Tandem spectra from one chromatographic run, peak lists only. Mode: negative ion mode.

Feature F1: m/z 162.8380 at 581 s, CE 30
(52.9751, 2) | (92.9947, 6) | (117.9899, 2) | (118.9906, 21) | (119.9517, 2) |
(142.9910, 6) | (162.8379, 100)

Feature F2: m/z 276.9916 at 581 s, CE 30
(130.0165, 24) | (131.0122, 82) | (144.0313, 11) | (145.0282, 37) | (146.0108, 5) |
(192.9897, 100) | (212.9958, 14) | (232.0476, 12) | (233.0428, 17) | (258.0453, 4)

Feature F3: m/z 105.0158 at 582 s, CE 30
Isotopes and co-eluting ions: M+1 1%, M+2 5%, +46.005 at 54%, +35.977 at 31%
(64.0621, 68) | (72.9372, 93) | (73.0413, 100) | (100.1331, 72)

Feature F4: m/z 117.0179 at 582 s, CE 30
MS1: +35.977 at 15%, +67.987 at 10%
(67.9825, 18) | (73.0284, 100) | (99.9243, 41)

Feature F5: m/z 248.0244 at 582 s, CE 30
(68.9942, 21) | (92.9947, 12) | (112.9848, 39) | (130.0166, 17) | (131.0123, 19) |
(164.9957, 9) | (173.0269, 13) | (174.0240, 69) | (175.0190, 48) | (176.9972, 51) |
(178.9927, 13) | (188.9969, 9) | (198.9983, 8) | (201.0212, 14) | (202.0193, 83) |
(203.0147, 43) | (206.9874, 13) | (217.0359, 19) | (218.0309, 100) | (219.0260, 55) |
(220.0295, 8) | (226.9917, 16)

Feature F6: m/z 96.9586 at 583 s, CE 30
(78.9574, 60) | (79.9557, 5) | (96.9584, 100)

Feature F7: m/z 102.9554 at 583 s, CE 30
(59.0124, 24) | (59.6794, 24) | (70.8287, 100) | (90.4985, 28)

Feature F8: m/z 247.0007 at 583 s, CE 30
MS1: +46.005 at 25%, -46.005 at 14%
(68.9943, 48) | (92.9947, 15) | (94.9938, 17) | (112.9836, 87) | (115.0190, 18) |
(130.0166, 15) | (131.0123, 11) | (173.0269, 22) | (174.0237, 39) | (176.9970, 100) |
(178.9927, 7) | (186.9994, 8) | (198.9983, 10) | (201.0212, 28) | (202.0197, 48) |
(206.9874, 20) | (217.0328, 53) | (218.0310, 63) | (219.0268, 14) | (220.0295, 8) |
(226.9950, 22) | (247.0003, 25)

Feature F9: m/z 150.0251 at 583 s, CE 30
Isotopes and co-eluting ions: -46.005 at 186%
(72.9372, 7) | (95.0298, 5) | (104.0197, 58) | (105.0157, 100) | (106.9552, 5) |
(122.9514, 6) | (130.0166, 12) | (131.0123, 14)

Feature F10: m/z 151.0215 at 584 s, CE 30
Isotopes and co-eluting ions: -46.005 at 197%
(89.0033, 5) | (104.0196, 14) | (105.0159, 100) | (122.9501, 5) | (130.0166, 4) |
(130.9909, 15)

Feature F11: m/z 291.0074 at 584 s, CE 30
(78.9574, 4) | (129.0198, 7) | (130.0167, 22) | (131.0119, 15) | (145.0284, 7) |
(166.9917, 11) | (186.9970, 100) | (207.0042, 49) | (210.9818, 8) | (217.0359, 6) |
(218.0310, 7) | (227.0112, 9) | (230.9882, 13) | (244.0256, 6) | (250.9942, 5)

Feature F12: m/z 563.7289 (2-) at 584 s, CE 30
(95.0236, 13) | (125.0335, 6) | (127.0507, 9) | (128.0344, 9) | (214.0881, 8) |
(257.0926, 11) | (288.1358, 8) | (300.1671, 6) | (332.1272, 72) | (333.1291, 9) |
(350.1380, 11) | (375.2028, 6) | (388.2014, 15) | (406.2079, 51) | (407.2121, 9) |
(447.1529, 37) | (535.2641, 100) | (536.2760, 23) | (544.1724, 14) | (545.9346, 7) |
(547.2679, 8) | (562.1866, 9)

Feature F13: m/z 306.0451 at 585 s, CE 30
(72.0915, 6) | (130.0152, 9) | (131.0123, 22) | (152.9959, 5) | (154.9915, 7) |
(173.0270, 16) | (174.0240, 98) | (175.0192, 100) | (181.0084, 9) | (201.0131, 8) |
(218.0310, 7) | (220.9829, 12) | (229.1347, 13) | (243.0307, 7) | (244.0260, 14) |
(261.0436, 6) | (262.0371, 14) | (263.0352, 10) | (266.9879, 4) | (287.0393, 27) |
(288.0336, 74) | (289.0330, 21)

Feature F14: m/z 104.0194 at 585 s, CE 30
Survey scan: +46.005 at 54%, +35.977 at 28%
(50.0703, 64) | (62.1601, 63) | (71.7634, 100)

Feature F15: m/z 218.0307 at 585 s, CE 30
(71.0958, 1) | (86.0085, 2) | (87.0051, 5) | (112.9837, 1) | (130.0152, 1) |
(131.0123, 1) | (135.0042, 1) | (144.0313, 1) | (145.0284, 1) | (152.9959, 1) |
(154.9915, 1) | (172.0270, 2) | (173.0243, 3) | (178.9904, 1) | (198.9983, 2) |
(200.0192, 2) | (201.0158, 1) | (218.0310, 100)

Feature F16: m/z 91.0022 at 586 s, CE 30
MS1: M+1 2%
(50.0089, 49) | (51.8590, 43) | (58.2890, 48) | (70.7316, 100)

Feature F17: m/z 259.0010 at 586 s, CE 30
(128.0236, 20) | (129.0199, 100) | (130.0153, 71) | (131.0123, 12) | (146.9372, 6) |
(154.9916, 46) | (170.9857, 7) | (174.9974, 75) | (192.9898, 7) | (195.0047, 19) |
(198.9823, 13) | (216.0385, 18) | (217.0359, 16) | (218.9868, 10) | (238.9922, 10) |
(241.0378, 6) | (242.0346, 23)

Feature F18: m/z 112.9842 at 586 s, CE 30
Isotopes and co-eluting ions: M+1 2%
(68.9943, 100) | (70.7248, 4) | (112.9837, 5)

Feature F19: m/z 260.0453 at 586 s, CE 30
(128.0233, 5) | (129.0199, 61) | (130.0153, 100) | (131.0123, 27) | (154.9917, 8) |
(174.9969, 5) | (216.0380, 10) | (217.0327, 30) | (218.0308, 10) | (242.0353, 8) |
(243.0307, 11) | (260.0458, 8)

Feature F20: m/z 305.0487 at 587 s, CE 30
(129.0198, 6) | (130.0167, 17) | (131.0123, 9) | (154.9921, 19) | (173.0266, 34) |
(174.0240, 100) | (175.0190, 52) | (181.0082, 21) | (192.9873, 6) | (201.0123, 20) |
(216.9904, 6) | (220.9829, 21) | (224.9971, 6) | (241.0272, 5) | (243.0307, 7) |
(244.0292, 9) | (244.9830, 10) | (261.0436, 10) | (262.0385, 15) | (286.0411, 9) |
(287.0390, 55) | (288.0334, 44)

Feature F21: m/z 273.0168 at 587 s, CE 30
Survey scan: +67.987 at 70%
(57.0333, 14) | (59.0124, 17) | (87.0074, 15) | (129.0198, 25) | (130.0166, 17) |
(143.0348, 16) | (169.0075, 100) | (169.8462, 12) | (189.0133, 84) | (192.9924, 25) |
(204.9881, 24) | (208.9846, 22) | (212.9989, 30) | (232.9823, 46) | (252.9899, 39)

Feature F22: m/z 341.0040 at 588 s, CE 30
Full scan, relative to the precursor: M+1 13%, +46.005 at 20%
(193.2368, 5) | (216.9901, 100) | (236.9968, 62) | (257.0027, 21) | (297.1709, 7) |
(300.9926, 6)

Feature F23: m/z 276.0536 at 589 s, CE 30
(129.0198, 5) | (130.0165, 71) | (131.0121, 100) | (144.0312, 32) | (145.0283, 46) |
(192.9895, 80) | (212.9959, 9) | (214.9942, 4) | (216.9904, 8) | (231.0482, 5) |
(232.0474, 27) | (233.0430, 14) | (258.0453, 7) | (276.0549, 7)

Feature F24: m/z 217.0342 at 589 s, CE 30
(59.0124, 1) | (85.0125, 1) | (86.0084, 5) | (87.0049, 6) | (91.0967, 1) |
(111.0074, 1) | (112.9848, 1) | (130.0152, 1) | (131.0123, 1) | (144.0313, 1) |
(145.0284, 1) | (152.9959, 2) | (156.9890, 1) | (171.0302, 1) | (172.0275, 4) |
(176.9970, 2) | (197.0031, 2) | (199.0249, 2) | (200.0193, 2) | (217.0328, 100)

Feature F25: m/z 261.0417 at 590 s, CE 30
(129.0198, 28) | (130.0166, 100) | (131.0122, 61) | (217.0327, 18) | (218.0309, 27) |
(243.0304, 11) | (244.0253, 10) | (261.0430, 10)

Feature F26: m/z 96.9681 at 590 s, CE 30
(78.9574, 100) | (79.9557, 7)

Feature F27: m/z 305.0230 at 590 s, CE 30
(130.0166, 12) | (131.0123, 10) | (154.9915, 9) | (173.0268, 36) | (174.0241, 100) |
(175.0192, 41) | (181.0084, 24) | (192.9898, 6) | (201.0125, 15) | (216.9904, 5) |
(220.9829, 18) | (224.9971, 5) | (243.0307, 9) | (244.0292, 7) | (244.9830, 6) |
(261.0436, 10) | (262.0383, 15) | (264.9923, 7) | (286.0411, 10) | (287.0384, 52) |
(288.0329, 37)

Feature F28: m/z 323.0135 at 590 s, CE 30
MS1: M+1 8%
(72.9402, 8) | (78.9574, 7) | (88.0600, 5) | (103.0602, 5) | (178.9927, 13) |
(192.9899, 8) | (198.9984, 100) | (214.9942, 7) | (219.0056, 75) | (222.9812, 10) |
(239.0095, 24) | (242.9876, 17) | (259.0192, 10) | (262.9947, 8) | (273.0990, 6) |
(282.9778, 6)

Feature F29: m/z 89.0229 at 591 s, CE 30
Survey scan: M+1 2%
(50.3155, 5) | (66.2031, 6) | (71.3135, 13) | (89.0231, 100)

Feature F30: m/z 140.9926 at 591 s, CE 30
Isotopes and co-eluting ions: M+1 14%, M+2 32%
(55.9810, 54) | (62.3960, 48) | (70.0115, 51) | (71.8748, 100) | (73.1130, 49) |
(74.1437, 50) | (107.1201, 55) | (117.2988, 50)

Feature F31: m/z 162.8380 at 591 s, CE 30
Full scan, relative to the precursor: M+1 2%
(92.9947, 4) | (97.9723, 2) | (101.0036, 2) | (118.9919, 25) | (142.9926, 6) |
(162.8379, 100)

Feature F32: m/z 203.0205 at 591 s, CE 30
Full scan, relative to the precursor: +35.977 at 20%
(129.0197, 7) | (130.0165, 17) | (157.0150, 38) | (158.0106, 100) | (182.9872, 5)

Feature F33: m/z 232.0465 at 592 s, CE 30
(59.0124, 11) | (87.0051, 5) | (101.0036, 8) | (102.0036, 15) | (115.9193, 4) |
(116.9945, 4) | (142.9910, 5) | (164.9957, 6) | (169.1220, 20) | (171.1024, 38) |
(172.1045, 6) | (182.9878, 4) | (185.1170, 5) | (187.8707, 7) | (189.0166, 5) |
(190.9915, 8) | (192.9898, 8) | (204.9881, 6) | (210.9992, 6) | (212.9989, 10) |
(213.1139, 6) | (232.0474, 100)

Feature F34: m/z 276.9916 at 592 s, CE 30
(130.0166, 28) | (131.0123, 76) | (144.0312, 12) | (145.0285, 37) | (146.0108, 5) |
(192.9898, 100) | (212.9962, 18) | (216.9904, 8) | (232.0473, 16) | (233.0428, 16) |
(236.9968, 6) | (258.0414, 5) | (259.0390, 4)

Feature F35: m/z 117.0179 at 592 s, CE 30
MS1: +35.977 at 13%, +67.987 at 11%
(72.0625, 42) | (73.0278, 100) | (99.9243, 39)

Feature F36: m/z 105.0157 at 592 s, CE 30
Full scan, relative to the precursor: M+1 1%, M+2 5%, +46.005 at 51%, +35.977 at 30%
(72.9384, 100)

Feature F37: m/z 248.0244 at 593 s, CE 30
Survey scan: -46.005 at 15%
(68.9942, 15) | (70.9714, 12) | (92.9947, 13) | (112.9847, 29) | (130.0152, 16) |
(131.0123, 19) | (173.0269, 12) | (174.0244, 55) | (175.0195, 40) | (176.9972, 38) |
(188.9969, 11) | (201.0212, 14) | (202.0198, 74) | (203.0145, 38) | (206.9874, 12) |
(209.0018, 9) | (217.0359, 24) | (218.0311, 100) | (219.0263, 50) | (220.0295, 19) |
(226.9950, 11) | (228.9901, 13)

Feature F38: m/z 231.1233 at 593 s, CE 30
(59.0124, 20) | (101.0036, 5) | (116.9945, 6) | (118.9918, 5) | (130.9923, 5) |
(147.0048, 4) | (169.1220, 37) | (170.9878, 8) | (171.1022, 100) | (172.1045, 8) |
(182.9878, 9) | (185.1170, 8) | (187.8707, 5) | (190.9915, 15) | (210.9818, 20) |
(213.1127, 17) | (231.1246, 84)

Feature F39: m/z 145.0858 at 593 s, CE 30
(51.6520, 39) | (53.2368, 39) | (71.2455, 99) | (99.0799, 100) | (112.8926, 38) |
(129.7162, 43) | (145.0864, 84)

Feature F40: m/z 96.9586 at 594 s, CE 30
(78.9574, 59) | (79.9555, 4) | (96.9584, 100)

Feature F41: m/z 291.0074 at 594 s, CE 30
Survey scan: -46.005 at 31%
(129.0198, 8) | (130.0166, 26) | (131.0124, 18) | (145.0284, 12) | (166.9917, 13) |
(186.9992, 100) | (188.0027, 6) | (207.0041, 47) | (210.9818, 8) | (217.0328, 4) |
(218.0310, 10) | (227.0080, 5) | (230.9882, 11) | (243.0307, 5) | (244.0256, 6) |
(250.9942, 6)

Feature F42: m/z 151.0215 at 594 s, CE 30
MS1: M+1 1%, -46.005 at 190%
(53.9984, 4) | (56.0625, 4) | (57.9758, 4) | (104.0196, 15) | (105.0159, 100) |
(106.9562, 5) | (122.9514, 5) | (130.9924, 17)

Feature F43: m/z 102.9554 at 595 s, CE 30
(52.8692, 90) | (70.6639, 99) | (71.0253, 98) | (83.6855, 94) | (88.9126, 100)

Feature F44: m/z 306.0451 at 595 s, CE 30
(130.0169, 14) | (131.0121, 20) | (154.9915, 7) | (173.0269, 11) | (174.0242, 94) |
(175.0193, 100) | (181.0084, 6) | (201.0131, 8) | (202.9929, 5) | (218.0310, 5) |
(220.9829, 7) | (224.9971, 5) | (243.0307, 6) | (244.0258, 16) | (245.0230, 8) |
(261.0436, 6) | (262.0373, 17) | (263.0352, 9) | (266.9879, 5) | (287.0392, 25) |
(288.0335, 64) | (289.0318, 23)

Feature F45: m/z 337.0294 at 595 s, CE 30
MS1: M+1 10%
(53.9536, 10) | (72.9378, 10) | (83.9512, 8) | (166.9917, 15) | (173.0010, 9) |
(193.0076, 49) | (204.9881, 22) | (213.0140, 61) | (232.9855, 100) | (237.0002, 12) |
(252.9899, 29) | (277.0145, 14) | (290.1879, 26) | (291.8596, 10)

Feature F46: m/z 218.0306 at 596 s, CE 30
(72.0915, 1) | (86.0085, 3) | (87.0051, 6) | (112.9837, 1) | (130.0152, 1) |
(131.0123, 1) | (135.0042, 1) | (144.0313, 1) | (145.0267, 1) | (170.9857, 1) |
(172.0269, 3) | (173.0244, 3) | (178.9927, 1) | (198.9983, 2) | (200.0192, 2) |
(201.0158, 1) | (218.0310, 100)

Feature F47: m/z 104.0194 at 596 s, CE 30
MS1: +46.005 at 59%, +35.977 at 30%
(52.3664, 54) | (55.1112, 55) | (71.7623, 100) | (73.9213, 65) | (79.9224, 56) |
(100.1074, 65)

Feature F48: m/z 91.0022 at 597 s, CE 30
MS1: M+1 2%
(60.0405, 57) | (66.6339, 59) | (70.3472, 57) | (71.8569, 100) | (73.2496, 62)

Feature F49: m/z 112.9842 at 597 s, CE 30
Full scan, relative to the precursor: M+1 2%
(68.9943, 100) | (112.9837, 4)

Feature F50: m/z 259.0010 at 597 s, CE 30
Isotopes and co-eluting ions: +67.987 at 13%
(128.0233, 22) | (129.0197, 100) | (130.0165, 81) | (131.0123, 10) | (146.9372, 7) |
(154.9913, 41) | (155.1068, 5) | (174.9973, 60) | (175.1071, 4) | (178.9904, 6) |
(195.0043, 14) | (198.9823, 10) | (207.9483, 5) | (215.0420, 8) | (216.0385, 32) |
(217.0338, 19) | (219.0084, 9) | (238.9957, 12) | (241.0378, 6) | (242.0348, 15) |
(243.9967, 5)

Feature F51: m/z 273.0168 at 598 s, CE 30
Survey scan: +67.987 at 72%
(86.0395, 12) | (92.9947, 18) | (95.9815, 10) | (129.0198, 37) | (130.0152, 24) |
(131.0123, 10) | (142.9910, 18) | (169.0069, 100) | (180.9899, 22) | (189.0138, 63) |
(192.9899, 28) | (194.7823, 10) | (201.2160, 10) | (204.9908, 11) | (208.9846, 27) |
(212.9989, 32) | (231.0482, 11) | (232.9857, 62) | (252.9899, 28)

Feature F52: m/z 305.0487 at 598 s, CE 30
(130.0152, 13) | (131.0123, 9) | (154.9917, 15) | (173.0272, 40) | (174.0243, 100) |
(175.0191, 41) | (181.0082, 18) | (192.9898, 5) | (201.0136, 19) | (204.9908, 5) |
(216.9873, 5) | (220.9827, 24) | (224.9971, 7) | (243.0307, 11) | (244.0256, 9) |
(244.9830, 11) | (261.0436, 12) | (262.0393, 17) | (264.9882, 7) | (286.0411, 10) |
(287.0394, 56) | (288.0334, 39)

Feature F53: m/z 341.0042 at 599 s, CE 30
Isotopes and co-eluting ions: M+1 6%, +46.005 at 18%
(83.0214, 4) | (162.2071, 4) | (216.9902, 100) | (217.9913, 5) | (236.9969, 78) |
(257.0027, 18) | (260.9756, 6) | (300.9926, 6) | (320.9966, 4)

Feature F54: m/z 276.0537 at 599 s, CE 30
(129.0198, 10) | (130.0165, 68) | (131.0121, 100) | (143.0348, 4) | (144.0311, 29) |
(145.0282, 41) | (192.9896, 75) | (212.9959, 13) | (216.9904, 5) | (219.0268, 4) |
(231.0515, 6) | (232.0472, 28) | (233.0422, 18) | (236.9968, 5) | (258.0453, 9) |
(276.0549, 6)

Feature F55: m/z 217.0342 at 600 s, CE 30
(59.0124, 1) | (63.9489, 1) | (68.9942, 1) | (85.0125, 1) | (86.0085, 5) |
(87.0049, 6) | (130.0166, 2) | (141.0152, 1) | (144.0313, 2) | (152.9959, 2) |
(156.9890, 1) | (172.0270, 4) | (176.9970, 2) | (190.0585, 1) | (197.0031, 4) |
(199.0223, 1) | (200.0193, 3) | (217.0328, 100)

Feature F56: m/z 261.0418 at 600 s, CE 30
(129.0198, 27) | (130.0166, 100) | (131.0122, 62) | (217.0356, 17) | (218.0307, 24) |
(243.0304, 11) | (244.0287, 9) | (261.0432, 10)

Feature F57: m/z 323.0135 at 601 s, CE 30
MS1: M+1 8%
(160.8538, 6) | (178.9927, 8) | (192.9873, 12) | (198.9985, 100) | (214.9912, 6) |
(219.0056, 71) | (220.0078, 6) | (222.9812, 9) | (239.0096, 27) | (239.2448, 5) |
(242.9876, 14) | (259.0192, 9) | (262.9947, 10) | (303.7956, 6)

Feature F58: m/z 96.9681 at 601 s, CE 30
(78.9574, 100) | (79.9555, 8)

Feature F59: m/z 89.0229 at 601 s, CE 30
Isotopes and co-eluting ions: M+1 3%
(59.0124, 8) | (60.9915, 8) | (71.0117, 6) | (89.0233, 100)

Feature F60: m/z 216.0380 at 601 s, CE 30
(59.0124, 3) | (85.0125, 3) | (86.0085, 10) | (87.0051, 4) | (130.0166, 5) |
(131.0108, 2) | (152.9959, 5) | (166.9917, 4) | (171.1024, 6) | (176.9948, 6) |
(189.0190, 2) | (194.9862, 6) | (197.0031, 5) | (198.0274, 3) | (199.0223, 4) |
(216.0382, 100)

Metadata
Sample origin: Homo sapiens
Acquired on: Agilent 6545 QTOF
Preparation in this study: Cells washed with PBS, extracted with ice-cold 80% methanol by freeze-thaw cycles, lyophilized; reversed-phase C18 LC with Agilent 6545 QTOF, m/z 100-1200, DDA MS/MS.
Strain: MDA-MB-231
Material: breast cancer cells
Extract: 80% methanol
Genotype: KDM2B knockdown (shKDM2B)
Sample: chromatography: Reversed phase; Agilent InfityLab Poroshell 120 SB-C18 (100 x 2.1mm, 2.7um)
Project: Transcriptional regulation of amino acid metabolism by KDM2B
